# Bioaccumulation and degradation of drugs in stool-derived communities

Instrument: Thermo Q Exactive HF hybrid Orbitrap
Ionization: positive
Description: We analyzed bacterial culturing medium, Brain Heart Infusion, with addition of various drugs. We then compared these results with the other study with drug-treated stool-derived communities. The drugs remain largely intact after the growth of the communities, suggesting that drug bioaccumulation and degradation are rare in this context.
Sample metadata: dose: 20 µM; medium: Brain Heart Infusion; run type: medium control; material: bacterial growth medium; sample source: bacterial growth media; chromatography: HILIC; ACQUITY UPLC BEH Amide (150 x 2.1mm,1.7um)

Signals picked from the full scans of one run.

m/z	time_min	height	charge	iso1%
420.7146	3.07	6.7e5	2	49
156.5927	3.07	5.5e5	-	-
587.3098	3.07	4.6e5	-	-
151.0353	3.08	1.2e6	1	14
484.7804	3.08	4.2e5	-	-
373.1777	3.08	3.8e5	-	-
187.6292	3.09	7.4e5	-	-
380.2171	3.09	6.9e5	2	55
142.5896	3.09	6.0e5	-	-
201.6324	3.09	4.5e5	-	-
352.1175	3.09	9.7e5	-	-
477.7724	3.09	4.7e5	2	35
173.6261	3.09	4.5e5	2	23
261.0371	3.09	4.3e5	-	-
143.5974	3.09	3.6e5	-	-
166.1137	3.10	1.4e6	2	11
152.1107	3.10	9.0e5	2	14
312.1780	3.10	5.3e5	-	-
216.6319	3.10	4.4e5	-	-
202.6345	3.10	4.1e5	-	-
275.2079	3.11	3.5e6	1	13
303.2140	3.11	2.4e6	1	11
346.2451	3.11	5.7e5	1	17
266.6582	3.11	1.5e6	2	22
532.3091	3.11	6.5e5	1	19
412.2305	3.11	5.2e5	-	-
362.2399	3.11	4.0e5	-	-
332.2294	3.11	3.5e5	-	-
357.6934	3.13	8.0e5	2	38
322.1748	3.14	5.8e5	2	40
426.2227	3.15	8.9e5	2	48
72.0813	3.16	1.9e6	-	-
390.7043	3.16	1.5e6	2	45
260.8053	3.16	3.6e5	3	32
116.0708	3.18	2.3e6	-	-
104.0709	3.19	1.5e6	-	-
72.0813	3.20	2.1e6	-	-
116.0708	3.21	2.3e6	-	-
129.1388	3.21	4.0e5	-	-
107.0706	3.23	8.6e5	-	-
118.0654	3.23	2.1e6	1	9
104.0709	3.23	1.3e6	1	6
147.1686	3.23	4.4e5	-	-
203.2231	3.24	3.5e5	-	-
113.9639	3.25	3.6e5	-	-
149.0234	3.27	4.0e5	-	-
74.0971	3.29	1.2e6	-	-
104.0711	3.30	1.3e6	-	-
167.0129	3.30	8.2e5	-	-
125.9864	3.31	9.8e5	1	6
72.0813	3.32	2.0e6	-	-
86.0605	3.32	1.1e6	-	-
74.0969	3.33	1.6e6	-	-
95.0495	3.33	6.6e5	-	-
100.0760	3.34	1.2e6	-	-
426.2229	3.34	6.0e5	2	48
60.0450	3.35	1.2e6	-	-
114.0916	3.37	1.2e6	-	-
61.0402	3.37	9.4e5	-	-
74.0605	3.37	5.6e5	-	-
215.0163	3.37	3.7e5	-	-
214.1004	3.37	3.9e5	-	-
144.0656	3.37	3.6e5	-	-
214.1005	3.37	3.6e5	-	-
118.0654	3.38	2.3e6	-	-
116.0708	3.38	2.1e6	-	-
74.0969	3.38	1.6e6	-	-
72.0814	3.40	1.9e6	-	-
100.0760	3.41	1.2e6	-	-
114.0916	3.41	1.2e6	-	-
72.0813	3.43	2.0e6	-	-
104.0709	3.43	1.2e6	-	-
159.9692	3.43	4.5e5	-	-
214.1016	3.44	4.0e5	-	-
141.9586	3.44	1.2e6	-	-
74.0970	3.45	1.2e6	-	-
61.0402	3.45	1.1e6	-	-
118.0653	3.46	2.2e6	-	-
214.0802	3.46	3.9e5	-	-
114.0916	3.47	1.2e6	-	-
116.0708	3.48	1.9e6	-	-
72.0813	3.49	1.9e6	-	-
74.0970	3.49	1.4e6	-	-
116.0709	3.50	1.7e6	-	-
86.0604	3.50	9.7e5	-	-
61.0402	3.50	1.1e6	-	-
118.0655	3.53	2.2e6	-	-
182.9852	3.54	2.6e6	-	-
60.0449	3.54	1.4e6	-	-
104.0709	3.54	1.0e6	-	-
72.0813	3.56	1.8e6	-	-
74.0969	3.57	1.3e6	-	-
100.0760	3.60	1.1e6	-	-
74.0969	3.61	1.2e6	-	-
537.5354	3.62	4.6e5	1	46
116.0708	3.63	1.6e6	-	-
60.0449	3.65	1.5e6	-	-
60.0449	3.67	1.7e6	-	-
72.0813	3.67	1.9e6	-	-
86.0968	3.68	4.6e6	-	-
72.0813	3.72	1.9e6	-	-
124.0871	3.72	9.6e5	1	8
60.0449	3.73	1.8e6	-	-
100.0760	3.74	1.0e6	-	-
84.0812	3.74	7.4e5	-	-
118.0654	3.76	1.8e6	-	-
72.0814	3.76	1.6e6	-	-
60.0450	3.77	1.8e6	-	-
100.0760	3.77	9.9e5	-	-
